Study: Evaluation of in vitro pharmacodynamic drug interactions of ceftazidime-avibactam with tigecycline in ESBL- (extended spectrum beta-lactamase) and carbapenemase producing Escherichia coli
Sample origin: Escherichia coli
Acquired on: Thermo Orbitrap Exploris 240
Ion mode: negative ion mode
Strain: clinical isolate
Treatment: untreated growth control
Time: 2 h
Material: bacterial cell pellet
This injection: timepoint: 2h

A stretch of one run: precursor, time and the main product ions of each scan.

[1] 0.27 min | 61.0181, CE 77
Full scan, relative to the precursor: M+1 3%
# mz|Rel. Int.
60.9932|1
61.0182|100

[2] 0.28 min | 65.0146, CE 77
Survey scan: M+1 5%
# mz|Rel. Int.
47.3594|1
65.0146|100

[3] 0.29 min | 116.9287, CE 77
# mz|Rel. Int.
41.5573|2
51.8173|2
68.3049|2
88.1842|2
99.9259|38
116.9287|100

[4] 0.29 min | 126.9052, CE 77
# mz|Rel. Int.
44.9983|3
81.8829|3
126.9053|100

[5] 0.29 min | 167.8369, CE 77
# mz|Rel. Int.
51.8773|6
52.0429|7
132.8682|100
167.8355|9

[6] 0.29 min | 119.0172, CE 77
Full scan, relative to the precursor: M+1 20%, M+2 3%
# mz|Rel. Int.
59.9675|13
60.9753|18
76.9702|83
101.0065|11
117.0018|4
119.0172|100

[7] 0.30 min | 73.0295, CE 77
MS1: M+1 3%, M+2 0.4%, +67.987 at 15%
# mz|Rel. Int.
45.0086|1
73.0296|100

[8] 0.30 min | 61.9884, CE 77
# mz|Rel. Int.
45.9935|8
61.9885|100

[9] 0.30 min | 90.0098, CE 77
# mz|Rel. Int.
51.4444|49
90.0098|100

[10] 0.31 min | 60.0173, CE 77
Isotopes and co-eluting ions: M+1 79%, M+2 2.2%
# mz|Rel. Int.
59.9854|1
60.0173|100

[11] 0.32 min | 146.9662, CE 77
# mz|Rel. Int.
61.9884|100
74.4540|3
81.2431|5
103.4356|4
112.5295|4

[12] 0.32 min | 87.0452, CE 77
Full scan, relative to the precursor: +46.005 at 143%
# mz|Rel. Int.
58.2023|18
87.0452|100

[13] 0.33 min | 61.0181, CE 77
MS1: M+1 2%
# mz|Rel. Int.
60.9932|1
61.0182|100

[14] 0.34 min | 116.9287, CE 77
# mz|Rel. Int.
66.6180|2
67.1958|2
97.6984|2
99.9260|39
116.9286|100

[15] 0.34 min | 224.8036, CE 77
# mz|Rel. Int.
55.1779|11
73.5624|12
80.3544|12
82.9530|14
94.2314|11
126.9053|66
224.8031|100

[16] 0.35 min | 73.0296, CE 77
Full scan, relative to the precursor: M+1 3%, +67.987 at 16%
# mz|Rel. Int.
72.9935|1
73.0296|100

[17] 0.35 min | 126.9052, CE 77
# mz|Rel. Int.
44.9982|4
89.0897|3
91.8978|2
101.0121|2
107.8831|2
122.8747|2
126.9053|100

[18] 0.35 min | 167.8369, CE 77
# mz|Rel. Int.
94.9491|10
132.8681|100
142.0004|8
167.8364|12

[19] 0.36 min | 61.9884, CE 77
# mz|Rel. Int.
45.9935|7
61.9885|100

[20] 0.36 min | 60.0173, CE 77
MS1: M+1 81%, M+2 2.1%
# mz|Rel. Int.
59.9855|1
60.0173|100

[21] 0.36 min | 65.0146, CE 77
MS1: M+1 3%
# mz|Rel. Int.
64.0069|4
65.0146|100

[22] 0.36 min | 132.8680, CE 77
# mz|Rel. Int.
65.0146|17
106.0406|6
106.0725|4
132.8680|100

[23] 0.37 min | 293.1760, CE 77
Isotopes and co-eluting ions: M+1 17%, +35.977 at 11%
# mz|Rel. Int.
71.0141|5
96.9605|4
192.1163|6
193.1607|2
220.1470|52
221.1548|100
236.0750|2
236.1056|64
274.8815|4
293.1790|7

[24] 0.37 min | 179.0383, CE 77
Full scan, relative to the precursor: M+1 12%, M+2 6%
# mz|Rel. Int.
44.3636|86
45.6184|86
45.9599|84
50.6102|95
54.8467|91
71.8614|85
113.7749|100
174.8367|95

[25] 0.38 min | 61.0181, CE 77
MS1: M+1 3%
# mz|Rel. Int.
60.9931|1
61.0181|100

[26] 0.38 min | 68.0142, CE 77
# mz|Rel. Int.
50.0037|63
68.0143|100

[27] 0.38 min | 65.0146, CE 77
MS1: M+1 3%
# mz|Rel. Int.
55.7789|100

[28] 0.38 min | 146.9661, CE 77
# mz|Rel. Int.
54.1261|4
56.9615|4
61.9885|100
65.8094|5
83.5105|4
93.8473|4
112.8585|5
142.8104|5

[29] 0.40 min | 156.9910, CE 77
# mz|Rel. Int.
59.0138|100
130.0413|68
152.0707|20

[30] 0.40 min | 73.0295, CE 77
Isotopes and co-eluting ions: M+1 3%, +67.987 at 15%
# mz|Rel. Int.
73.0296|100

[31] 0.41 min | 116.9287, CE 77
# mz|Rel. Int.
69.9958|2
90.0098|5
99.9259|39
116.9286|100

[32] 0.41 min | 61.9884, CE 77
# mz|Rel. Int.
45.9935|6
61.9885|100

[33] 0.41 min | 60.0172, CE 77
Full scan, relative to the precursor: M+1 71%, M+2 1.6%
# mz|Rel. Int.
59.9854|1
60.0173|100

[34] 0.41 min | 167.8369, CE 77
# mz|Rel. Int.
45.0090|6
50.2153|6
57.4501|7
73.5835|7
89.1542|7
132.8683|100
167.8371|11

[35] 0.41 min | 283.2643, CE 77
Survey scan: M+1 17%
# mz|Rel. Int.
130.1081|7
283.2640|100

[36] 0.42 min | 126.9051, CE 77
# mz|Rel. Int.
44.9983|4
79.9384|3
80.0685|3
80.9140|3
126.9053|100

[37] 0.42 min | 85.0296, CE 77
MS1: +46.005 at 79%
# mz|Rel. Int.
71.8313|14
85.0296|100

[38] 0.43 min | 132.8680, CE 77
# mz|Rel. Int.
54.1615|6
63.1841|5
65.0148|8
132.8682|100

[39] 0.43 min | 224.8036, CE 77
# mz|Rel. Int.
100.9014|12
126.9052|81
141.9620|12
224.8032|100

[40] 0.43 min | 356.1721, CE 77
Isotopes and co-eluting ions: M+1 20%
# mz|Rel. Int.
53.2160|87
55.3463|85
89.9100|75
93.5922|100
192.7222|77
281.0034|96
304.8637|88

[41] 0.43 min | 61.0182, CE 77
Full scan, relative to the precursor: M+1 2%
# mz|Rel. Int.
60.9934|1
61.0182|100

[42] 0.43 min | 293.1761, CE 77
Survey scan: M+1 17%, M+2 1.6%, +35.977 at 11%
# mz|Rel. Int.
71.0141|5
79.9579|3
96.9604|3
148.0536|2
192.1157|7
193.1597|4
218.0955|2
220.1471|50
221.1548|100
236.1056|60
274.8820|5

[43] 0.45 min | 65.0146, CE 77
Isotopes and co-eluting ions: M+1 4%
# mz|Rel. Int.
64.0069|3
65.0146|100

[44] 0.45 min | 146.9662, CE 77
# mz|Rel. Int.
45.9934|4
46.7362|4
61.6348|4
61.9884|100
65.3694|4
95.4410|4
105.0461|5

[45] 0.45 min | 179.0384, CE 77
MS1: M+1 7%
# mz|Rel. Int.
42.5594|100
47.1882|73
49.6125|93
56.7096|83
59.7821|87
61.2700|91
77.7587|86
105.6572|86
109.5311|81
141.1675|82
165.3719|86

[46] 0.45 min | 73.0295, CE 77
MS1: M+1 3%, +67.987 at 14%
# mz|Rel. Int.
73.0296|100

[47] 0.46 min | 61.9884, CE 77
# mz|Rel. Int.
45.9935|6
61.9885|100

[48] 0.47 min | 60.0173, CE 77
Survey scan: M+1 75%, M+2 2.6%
# mz|Rel. Int.
59.0139|1
59.9855|1
60.0173|100

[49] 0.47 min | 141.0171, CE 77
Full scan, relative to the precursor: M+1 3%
# mz|Rel. Int.
43.7555|2
44.1550|2
59.0139|100
76.5673|2
141.0191|2

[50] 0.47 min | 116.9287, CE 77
# mz|Rel. Int.
78.9705|2
90.0101|2
99.9261|28
116.9287|100

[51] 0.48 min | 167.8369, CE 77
# mz|Rel. Int.
40.9656|6
111.8588|7
132.8681|100
167.8370|10

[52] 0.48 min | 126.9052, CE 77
# mz|Rel. Int.
44.9981|3
96.9562|3
116.0755|3
126.9053|100

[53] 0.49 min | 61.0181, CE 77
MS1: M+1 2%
# mz|Rel. Int.
60.9932|1
61.0182|100

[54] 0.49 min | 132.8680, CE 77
# mz|Rel. Int.
41.4714|4
46.2066|5
46.8767|5
65.0146|5
67.2184|4
69.1834|5
132.8680|100

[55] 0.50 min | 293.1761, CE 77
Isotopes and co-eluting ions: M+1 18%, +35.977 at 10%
# mz|Rel. Int.
71.0139|6
192.1163|6
193.1605|3
220.1471|46
221.1549|100
236.0749|3
236.1056|64
274.8812|5
293.1800|6

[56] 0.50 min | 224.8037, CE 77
# mz|Rel. Int.
64.8743|12
66.6302|15
96.7927|12
103.0140|15
115.7729|13
126.9051|67
224.8035|100

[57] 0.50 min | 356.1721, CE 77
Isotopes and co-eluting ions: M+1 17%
# mz|Rel. Int.
80.1028|89
187.9394|100
330.8297|98
346.9180|94

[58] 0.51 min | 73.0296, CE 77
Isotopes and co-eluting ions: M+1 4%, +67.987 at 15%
# mz|Rel. Int.
73.0296|100

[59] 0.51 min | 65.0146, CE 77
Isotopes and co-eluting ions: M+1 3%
# mz|Rel. Int.
64.0067|2
65.0146|100

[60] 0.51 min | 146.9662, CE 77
# mz|Rel. Int.
40.1358|3
41.2326|3
42.9683|3
61.9885|100
140.6455|4

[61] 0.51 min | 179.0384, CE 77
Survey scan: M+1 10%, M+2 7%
# mz|Rel. Int.
42.5875|100
59.9220|78
70.4315|91
130.5529|88
134.8163|95

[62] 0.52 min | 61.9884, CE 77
# mz|Rel. Int.
45.9935|7
61.9885|100

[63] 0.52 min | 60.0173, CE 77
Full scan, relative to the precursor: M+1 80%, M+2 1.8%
# mz|Rel. Int.
59.9855|1
60.0173|100

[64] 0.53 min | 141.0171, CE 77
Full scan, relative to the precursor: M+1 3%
# mz|Rel. Int.
59.0139|100
79.9954|2

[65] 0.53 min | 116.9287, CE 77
# mz|Rel. Int.
81.0743|2
90.0100|7
99.9259|42
116.9287|100

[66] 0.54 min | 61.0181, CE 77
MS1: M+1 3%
# mz|Rel. Int.
60.9931|1
61.0182|100

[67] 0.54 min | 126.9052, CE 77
# mz|Rel. Int.
44.9982|3
50.9162|3
59.0135|3
126.9052|100

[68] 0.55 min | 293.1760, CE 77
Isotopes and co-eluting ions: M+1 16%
# mz|Rel. Int.
71.0140|6
96.9605|4
148.0534|3
192.1161|7
193.1610|3
220.1471|48
220.1745|2
221.1547|100
236.1056|64
274.8802|7
293.1782|6

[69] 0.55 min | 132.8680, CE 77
# mz|Rel. Int.
65.0148|7
132.8681|100

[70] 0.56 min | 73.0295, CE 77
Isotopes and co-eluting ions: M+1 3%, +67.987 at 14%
# mz|Rel. Int.
73.0296|100

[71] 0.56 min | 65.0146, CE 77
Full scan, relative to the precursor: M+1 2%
# mz|Rel. Int.
64.0068|3
65.0146|100

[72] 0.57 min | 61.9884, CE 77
# mz|Rel. Int.
45.9935|6
61.9884|100

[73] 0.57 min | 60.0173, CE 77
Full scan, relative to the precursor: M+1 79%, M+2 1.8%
# mz|Rel. Int.
59.9854|1
60.0173|100

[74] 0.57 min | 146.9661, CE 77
# mz|Rel. Int.
41.0145|4
45.0335|4
61.9884|100
65.0145|4
